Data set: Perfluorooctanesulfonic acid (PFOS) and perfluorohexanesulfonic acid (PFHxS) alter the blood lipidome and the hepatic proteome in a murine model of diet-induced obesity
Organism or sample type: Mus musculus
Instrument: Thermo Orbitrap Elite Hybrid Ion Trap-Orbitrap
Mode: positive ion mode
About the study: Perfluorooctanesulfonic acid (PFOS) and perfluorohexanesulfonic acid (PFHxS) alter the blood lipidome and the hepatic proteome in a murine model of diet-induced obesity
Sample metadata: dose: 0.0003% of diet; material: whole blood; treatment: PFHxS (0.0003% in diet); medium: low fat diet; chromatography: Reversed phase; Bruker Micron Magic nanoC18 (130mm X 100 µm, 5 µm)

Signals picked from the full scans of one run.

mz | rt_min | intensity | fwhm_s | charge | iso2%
427.246 | 36.38 | 1.0e3 | 23 | - | -
387.251 | 36.42 | 8.8e3 | 31 | 1 | -
471.308 | 36.42 | 4.7e3 | 29 | 1 | -
397.256 | 36.42 | 3.8e3 | 16 | - | -
382.283 | 36.42 | 2.5e3 | 92 | - | -
529.349 | 36.42 | 1.6e3 | 158 | - | -
406.350 | 36.42 | 1.3e3 | 141 | - | -
565.052 | 36.42 | 1.1e3 | 20 | - | -
365.320 | 36.42 | 1.0e3 | 23 | - | -
546.399 | 36.42 | 1.0e3 | 23 | - | -
423.199 | 36.44 | 7.2e3 | 9 | - | -
622.406 | 36.44 | 4.6e3 | 136 | - | -
537.148 | 36.44 | 3.3e3 | 69 | 1 | -
459.023 | 36.44 | 1.9e3 | 77 | - | -
382.100 | 36.44 | 1.8e3 | 72 | - | -
373.235 | 36.44 | 1.5e3 | 126 | - | -
395.294 | 36.44 | 1.5e3 | 40 | - | -
383.257 | 36.44 | 1.3e3 | 47 | - | -
395.063 | 36.50 | 2.3e3 | 87 | - | -
441.261 | 36.50 | 2.0e3 | 64 | - | -
557.172 | 36.50 | 1.9e3 | 143 | - | -
534.318 | 36.50 | 1.6e3 | 56 | - | -
678.476 | 36.50 | 1.5e3 | 50 | - | -
369.279 | 36.50 | 1.4e3 | 123 | - | -
353.231 | 36.50 | 1.1e3 | 20 | - | -
582.910 | 36.53 | 6.6e3 | 11 | - | -
431.069 | 36.53 | 5.5e3 | 102 | - | -
808.567 | 36.53 | 1.6e3 | 59 | - | -
363.213 | 36.60 | 5.4e3 | 37 | - | -
394.301 | 36.60 | 1.2e3 | 58 | - | -
359.218 | 36.67 | 5.9e3 | 55 | - | -
389.112 | 36.67 | 4.1e3 | 84 | - | -
353.344 | 36.67 | 1.0e3 | 16 | - | -
487.323 | 36.70 | 3.1e3 | 15 | - | -
780.550 | 36.70 | 2.9e3 | 194 | - | -
427.282 | 36.70 | 2.7e3 | 99 | - | -
363.250 | 36.70 | 2.6e3 | 65 | - | -
566.068 | 36.70 | 2.3e3 | 79 | - | -
432.068 | 36.70 | 1.6e3 | 106 | - | -
543.098 | 36.70 | 1.4e3 | 208 | - | -
413.287 | 36.70 | 1.3e3 | 23 | - | -
455.350 | 36.70 | 1.2e3 | 84 | - | -
419.201 | 36.70 | 1.1e3 | 34 | - | -
444.280 | 36.70 | 1.0e3 | 19 | - | -
470.087 | 36.70 | 9.7e2 | 47 | - | -
736.574 | 36.70 | 9.4e2 | 27 | - | -
469.330 | 36.70 | 8.1e2 | 28 | - | -
412.257 | 36.73 | 5.1e3 | 6 | - | -
367.209 | 36.73 | 4.7e3 | 13 | - | -
375.047 | 36.73 | 4.2e3 | 15 | - | -
445.292 | 36.73 | 4.2e3 | 52 | 1 | -
551.354 | 36.73 | 2.5e3 | 71 | - | -
472.060 | 36.73 | 2.1e3 | 178 | - | -
455.313 | 36.73 | 2.0e3 | 152 | - | -
395.241 | 36.73 | 1.6e3 | 79 | - | -
425.128 | 36.73 | 1.5e3 | 71 | - | -
538.149 | 36.73 | 1.3e3 | 96 | - | -
354.806 | 36.73 | 1.2e3 | 13 | - | -
630.191 | 36.73 | 1.1e3 | 55 | - | -
621.076 | 36.73 | 9.8e2 | 39 | - | -
457.082 | 36.73 | 8.0e2 | 15 | - | -
473.039 | 36.77 | 8.3e3 | 76 | 1 | 23
734.568 | 36.77 | 7.6e3 | 264 | - | -
538.349 | 36.77 | 3.0e3 | 66 | 1 | -
804.550 | 36.77 | 1.8e3 | 168 | - | -
810.598 | 36.77 | 1.7e3 | 169 | - | -
425.109 | 36.77 | 1.7e3 | 97 | - | -
520.338 | 36.77 | 1.6e3 | 87 | - | -
433.065 | 36.77 | 1.5e3 | 112 | - | -
546.487 | 36.77 | 1.4e3 | 93 | - | -
367.320 | 36.77 | 1.2e3 | 35 | - | -
387.289 | 36.77 | 1.1e3 | 17 | - | -
395.117 | 36.84 | 1.7e3 | 97 | - | -
400.005 | 36.84 | 1.1e3 | 27 | - | -
492.068 | 36.84 | 1.1e3 | 56 | - | -
476.056 | 36.84 | 1.0e3 | 25 | - | -
380.200 | 36.90 | 6.8e3 | 10 | - | -
461.308 | 36.90 | 3.2e3 | 13 | - | -
496.339 | 36.90 | 2.6e3 | 119 | - | -
505.334 | 36.90 | 2.2e3 | 14 | - | -
488.282 | 36.90 | 1.4e3 | 123 | - | -
369.261 | 36.90 | 1.3e3 | 45 | - | -
390.112 | 36.90 | 9.5e2 | 20 | - | -
425.287 | 36.93 | 5.4e3 | 64 | 1 | -
410.221 | 36.93 | 3.8e3 | 17 | - | -
522.136 | 36.93 | 2.4e3 | 123 | - | -
570.545 | 36.93 | 2.2e3 | 160 | - | -
723.491 | 36.93 | 2.2e3 | 111 | 1 | -
772.547 | 36.93 | 1.8e3 | 139 | - | -
459.096 | 36.93 | 1.3e3 | 91 | - | -
548.058 | 36.93 | 1.2e3 | 202 | - | -
443.083 | 36.93 | 1.2e3 | 59 | - | -
489.113 | 36.93 | 1.2e3 | 36 | - | -
567.066 | 36.93 | 1.2e3 | 45 | - | -
381.298 | 36.93 | 1.1e3 | 35 | - | -
464.131 | 36.93 | 1.1e3 | 18 | - | -
398.081 | 36.93 | 1.1e3 | 69 | - | -
367.263 | 36.93 | 9.0e2 | 14 | - | -
490.070 | 36.98 | 7.8e3 | 90 | - | -
389.267 | 36.98 | 3.3e3 | 18 | - | -
409.163 | 36.98 | 2.3e3 | 10 | - | -
577.102 | 36.98 | 1.9e3 | 136 | - | -
756.550 | 36.98 | 1.6e3 | 156 | - | -
550.386 | 36.98 | 1.1e3 | 99 | - | -
487.279 | 37.01 | 4.3e3 | 106 | - | -
544.105 | 37.01 | 1.3e3 | 122 | - | -
812.541 | 37.01 | 1.2e3 | 231 | - | -
399.075 | 37.01 | 1.1e3 | 70 | - | -
552.331 | 37.01 | 1.0e3 | 33 | - | -
533.115 | 37.01 | 9.7e2 | 44 | - | -
375.095 | 37.08 | 3.9e3 | 109 | - | -
547.355 | 37.08 | 3.2e3 | 106 | - | -
409.257 | 37.08 | 1.5e3 | 25 | - | -
379.300 | 37.08 | 9.9e2 | 33 | - | -
403.282 | 37.14 | 2.2e3 | 32 | - | -
355.532 | 37.14 | 1.2e3 | 53 | - | -
407.118 | 37.14 | 1.0e3 | 10 | - | -
355.322 | 37.14 | 8.3e2 | 16 | - | -
395.352 | 37.14 | 8.2e2 | 21 | - | -
491.067 | 37.19 | 4.5e3 | 90 | - | -
375.214 | 37.19 | 3.1e3 | 21 | - | -
354.286 | 37.19 | 2.4e3 | 10 | - | -
594.309 | 37.19 | 2.1e3 | 10 | - | -
409.107 | 37.19 | 1.7e3 | 12 | - | -
451.320 | 37.19 | 1.3e3 | 35 | - | -
453.209 | 37.19 | 1.3e3 | 16 | - | -
581.112 | 37.19 | 1.2e3 | 76 | - | -
419.201 | 37.19 | 1.1e3 | 40 | - | -
784.573 | 37.22 | 2.7e3 | 173 | - | -
603.533 | 37.22 | 1.5e3 | 237 | - | -
373.219 | 37.22 | 1.3e3 | 15 | - | -
355.597 | 37.22 | 1.1e3 | 22 | - | -
354.740 | 37.22 | 9.1e2 | 26 | - | -
521.135 | 37.25 | 6.7e3 | 121 | - | -
392.293 | 37.25 | 3.3e3 | 154 | - | -
659.285 | 37.25 | 1.7e3 | 105 | - | -
354.543 | 37.25 | 1.3e3 | 22 | - | -
355.479 | 37.25 | 1.3e3 | 34 | - | -
599.499 | 37.25 | 1.3e3 | 99 | - | -
367.263 | 37.25 | 1.1e3 | 8 | - | -
354.657 | 37.25 | 1.0e3 | 17 | - | -
808.583 | 37.28 | 6.2e3 | 213 | - | -
355.334 | 37.28 | 2.0e3 | 15 | - | -
575.093 | 37.28 | 1.9e3 | 119 | - | -
703.573 | 37.28 | 1.6e3 | 165 | - | -
354.804 | 37.28 | 1.5e3 | 16 | - | -
575.502 | 37.28 | 9.2e2 | 20 | - | -
457.082 | 37.28 | 8.1e2 | 21 | - | -
400.057 | 37.30 | 2.6e3 | 79 | - | -
781.554 | 37.30 | 1.3e3 | 213 | - | -
354.748 | 37.30 | 1.2e3 | 10 | - | -
355.498 | 37.30 | 1.1e3 | 55 | - | -
430.389 | 37.30 | 8.8e2 | 13 | - | -
443.277 | 37.35 | 4.4e3 | 84 | 1 | -
374.326 | 37.35 | 1.7e3 | 41 | - | -
354.674 | 37.35 | 1.3e3 | 61 | - | -
355.422 | 37.35 | 1.1e3 | 36 | - | -
443.297 | 37.35 | 1.1e3 | 29 | - | -
457.117 | 37.35 | 9.7e2 | 35 | - | -
469.136 | 37.35 | 9.6e2 | 45 | - | -
407.147 | 37.39 | 6.7e3 | 10 | - | -
545.114 | 37.39 | 1.9e3 | 146 | - | -
659.396 | 37.39 | 1.2e3 | 52 | - | -
690.468 | 37.39 | 1.2e3 | 131 | - | -
354.594 | 37.39 | 9.0e2 | 22 | - | -
544.338 | 37.39 | 8.6e2 | 14 | - | -
373.103 | 37.43 | 7.7e3 | 128 | - | -
605.549 | 37.43 | 1.6e3 | 160 | - | -
372.311 | 37.43 | 1.2e3 | 46 | - | -
638.108 | 37.43 | 1.2e3 | 52 | - | -
355.451 | 37.43 | 9.9e2 | 23 | - | -
409.272 | 37.43 | 9.4e2 | 34 | - | -
385.256 | 37.45 | 2.4e3 | 10 | - | -
359.218 | 37.45 | 1.2e3 | 27 | - | -
443.083 | 37.45 | 7.1e2 | 13 | - | -
415.232 | 37.47 | 3.3e3 | 8 | - | -
355.608 | 37.52 | 8.7e2 | 27 | - | -
704.211 | 37.52 | 8.5e2 | 16 | - | -
515.122 | 37.52 | 8.2e2 | 11 | - | -
501.107 | 37.52 | 8.1e2 | 25 | - | -
400.005 | 37.52 | 7.5e2 | 13 | - | -
353.041 | 37.56 | 4.6e3 | 21 | - | -
489.112 | 37.56 | 2.0e3 | 17 | - | -
545.365 | 37.56 | 1.2e3 | 12 | - | -
620.290 | 37.61 | 7.3e3 | 9 | 1 | -
603.262 | 37.61 | 6.5e3 | 9 | 1 | -
536.249 | 37.61 | 1.3e3 | 17 | - | -
578.521 | 37.61 | 9.3e2 | 48 | - | -
735.571 | 37.65 | 3.6e3 | 251 | - | -
581.241 | 37.65 | 2.4e3 | 116 | - | -
732.552 | 37.65 | 2.0e3 | 251 | - | -
513.354 | 37.65 | 9.3e2 | 33 | - | -
534.098 | 37.65 | 8.2e2 | 20 | - | -
370.085 | 37.65 | 6.9e2 | 14 | - | -
525.179 | 37.67 | 4.1e3 | 77 | 1 | -
806.568 | 37.67 | 3.5e3 | 251 | - | -
686.437 | 37.67 | 2.2e3 | 256 | - | -
398.327 | 37.67 | 2.2e3 | 33 | - | -
753.611 | 37.67 | 1.9e3 | 261 | - | -
409.133 | 37.67 | 1.5e3 | 79 | - | -
